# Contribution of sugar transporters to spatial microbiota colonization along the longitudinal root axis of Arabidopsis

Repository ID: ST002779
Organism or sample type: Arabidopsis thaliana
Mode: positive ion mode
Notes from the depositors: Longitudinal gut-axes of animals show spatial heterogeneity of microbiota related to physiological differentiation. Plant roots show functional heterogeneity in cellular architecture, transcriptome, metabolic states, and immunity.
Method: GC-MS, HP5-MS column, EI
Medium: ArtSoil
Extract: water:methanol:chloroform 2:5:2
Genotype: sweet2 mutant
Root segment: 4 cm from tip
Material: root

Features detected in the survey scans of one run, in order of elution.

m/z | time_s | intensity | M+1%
229.1 | 1435 | 3.0e3 | -
174.1 | 1435 | 2.7e3 | -
245.2 | 1435 | 2.6e3 | -
136.1 | 1435 | 2.6e3 | -
94.1 | 1435 | 2.4e3 | -
227.1 | 1435 | 2.4e3 | -
228.1 | 1435 | 2.3e3 | -
82.0 | 1435 | 2.3e3 | -
139.1 | 1435 | 2.1e3 | -
274.2 | 1435 | 2.1e3 | -
302.2 | 1435 | 2.1e3 | -
141.0 | 1435 | 2.0e3 | -
116.0 | 1435 | 2.0e3 | -
80.0 | 1435 | 1.8e3 | -
239.0 | 1435 | 1.6e3 | -
345.1 | 1435 | 1.4e3 | -
154.0 | 1435 | 1.3e3 | -
134.0 | 1436 | 5.2e3 | -
108.1 | 1436 | 3.4e3 | -
261.2 | 1436 | 3.4e3 | 26
354.3 | 1436 | 3.1e3 | -
150.0 | 1436 | 2.3e3 | -
287.2 | 1436 | 2.2e3 | -
118.0 | 1436 | 2.2e3 | -
101.0 | 1436 | 2.0e3 | -
183.1 | 1436 | 2.0e3 | -
128.0 | 1436 | 1.9e3 | -
176.0 | 1436 | 1.7e3 | -
153.1 | 1436 | 1.7e3 | -
188.1 | 1436 | 1.5e3 | -
301.2 | 1436 | 1.4e3 | -
484.4 | 1436 | 1.3e3 | -
344.1 | 1436 | 1.2e3 | -
180.0 | 1436 | 1.2e3 | -
303.2 | 1436 | 3.8e3 | -
276.2 | 1436 | 2.4e3 | -
273.2 | 1436 | 2.2e3 | -
196.0 | 1436 | 1.9e3 | -
243.1 | 1436 | 1.8e3 | -
142.0 | 1436 | 1.7e3 | -
167.0 | 1436 | 1.3e3 | -
134.0 | 1455 | 1.6e3 | -
315.0 | 1458 | 1.5e3 | -
299.0 | 1461 | 1.2e3 | 33
223.0 | 1461 | 2.5e3 | -
279.0 | 1461 | 1.2e3 | -
369.1 | 1462 | 2.6e3 | -
296.0 | 1462 | 1.7e3 | -
88.9 | 1462 | 1.5e3 | -
429.1 | 1462 | 7.1e3 | 46
370.1 | 1462 | 1.3e3 | -
405.0 | 1463 | 2.2e3 | -
415.0 | 1463 | 2.0e3 | -
504.1 | 1463 | 1.6e3 | -
206.0 | 1463 | 1.4e3 | -
295.1 | 1463 | 5.3e3 | -
431.1 | 1463 | 2.3e3 | -
297.0 | 1463 | 1.5e3 | -
357.0 | 1463 | 3.0e3 | -
189.0 | 1464 | 1.2e3 | -
358.0 | 1464 | 1.1e3 | -
503.1 | 1465 | 2.4e3 | -
400.9 | 1465 | 1.5e3 | -
203.0 | 1466 | 1.2e3 | -
151.0 | 1469 | 1.2e3 | -
121.0 | 1470 | 1.3e3 | -
86.9 | 1472 | 1.4e3 | -
97.0 | 1474 | 3.2e3 | -
125.0 | 1480 | 1.4e3 | -
205.0 | 1480 | 2.6e3 | -
432.0 | 1480 | 1.6e3 | -
295.1 | 1480 | 1.1e4 | 29
415.0 | 1480 | 3.6e3 | 36
401.0 | 1480 | 2.8e3 | 43
505.1 | 1480 | 2.3e3 | 36
267.9 | 1480 | 2.2e3 | -
279.0 | 1480 | 2.0e3 | -
403.0 | 1480 | 1.5e3 | -
341.0 | 1480 | 8.7e3 | 35
504.1 | 1480 | 3.4e3 | -
324.9 | 1480 | 2.4e3 | -
145.0 | 1480 | 1.6e3 | -
431.1 | 1481 | 5.5e3 | -
369.1 | 1481 | 5.3e3 | -
370.1 | 1481 | 2.2e3 | -
417.0 | 1481 | 1.6e3 | 39
371.1 | 1481 | 1.4e3 | 35
339.0 | 1481 | 1.4e3 | -
503.1 | 1481 | 6.1e3 | -
219.0 | 1481 | 1.2e3 | -
361.1 | 1481 | 2.0e3 | 40
284.0 | 1481 | 1.5e3 | -
154.0 | 1482 | 1.2e3 | -
204.0 | 1486 | 2.4e3 | -
361.1 | 1486 | 1.3e3 | -
211.0 | 1488 | 1.4e3 | -
159.0 | 1491 | 1.2e3 | -
141.0 | 1492 | 1.2e3 | -
125.1 | 1493 | 1.3e3 | -
236.0 | 1497 | 2.3e3 | -
179.0 | 1497 | 2.8e3 | -
236.1 | 1497 | 2.2e3 | -
219.0 | 1497 | 3.1e3 | -
238.0 | 1497 | 1.2e3 | -
111.0 | 1498 | 1.6e3 | -
156.1 | 1498 | 1.4e3 | -
97.1 | 1498 | 2.4e3 | -
157.9 | 1508 | 1.3e3 | -
154.0 | 1508 | 1.3e3 | -
189.0 | 1510 | 1.4e3 | -
125.0 | 1515 | 1.2e3 | -
150.0 | 1517 | 1.5e3 | -
158.0 | 1526 | 1.5e3 | -
145.0 | 1527 | 1.3e3 | -
129.0 | 1528 | 4.2e3 | -
385.2 | 1528 | 1.5e3 | -
313.0 | 1528 | 1.4e3 | -
130.0 | 1528 | 1.6e3 | -
96.9 | 1536 | 2.5e3 | -
183.0 | 1541 | 1.3e3 | -
211.0 | 1545 | 1.2e3 | -
125.2 | 1549 | 1.2e3 | -
342.0 | 1549 | 2.5e3 | -
297.0 | 1550 | 1.6e3 | 32
403.0 | 1550 | 1.2e3 | -
296.0 | 1550 | 2.3e3 | -
341.0 | 1550 | 7.0e3 | -
369.1 | 1550 | 3.7e3 | -
431.1 | 1551 | 3.7e3 | -
295.1 | 1551 | 6.5e3 | -
503.1 | 1551 | 4.0e3 | 48
223.0 | 1551 | 3.3e3 | -
415.0 | 1551 | 2.4e3 | -
324.9 | 1551 | 1.5e3 | -
401.0 | 1551 | 2.1e3 | 40
370.1 | 1551 | 1.6e3 | -
284.0 | 1551 | 1.4e3 | -
505.1 | 1551 | 1.4e3 | 45
279.0 | 1551 | 1.3e3 | -
157.9 | 1554 | 1.3e3 | -
96.9 | 1555 | 2.6e3 | -
316.2 | 1556 | 8.1e3 | -
175.1 | 1556 | 3.2e3 | -
190.0 | 1556 | 1.2e3 | -
197.0 | 1556 | 1.7e3 | -
176.0 | 1556 | 1.2e3 | -
88.9 | 1569 | 1.6e3 | -
155.9 | 1571 | 1.7e3 | -
125.0 | 1577 | 1.3e3 | -
154.0 | 1577 | 1.2e3 | -
397.3 | 1578 | 1.3e3 | -
96.9 | 1584 | 2.6e3 | -
67.0 | 1586 | 1.4e3 | -
204.0 | 1587 | 3.7e3 | -
156.1 | 1587 | 1.5e3 | -
219.0 | 1594 | 1.1e3 | -
183.1 | 1601 | 2.1e3 | 23
84.0 | 1601 | 1.3e3 | -
158.1 | 1601 | 1.2e3 | -
158.0 | 1610 | 1.2e3 | -
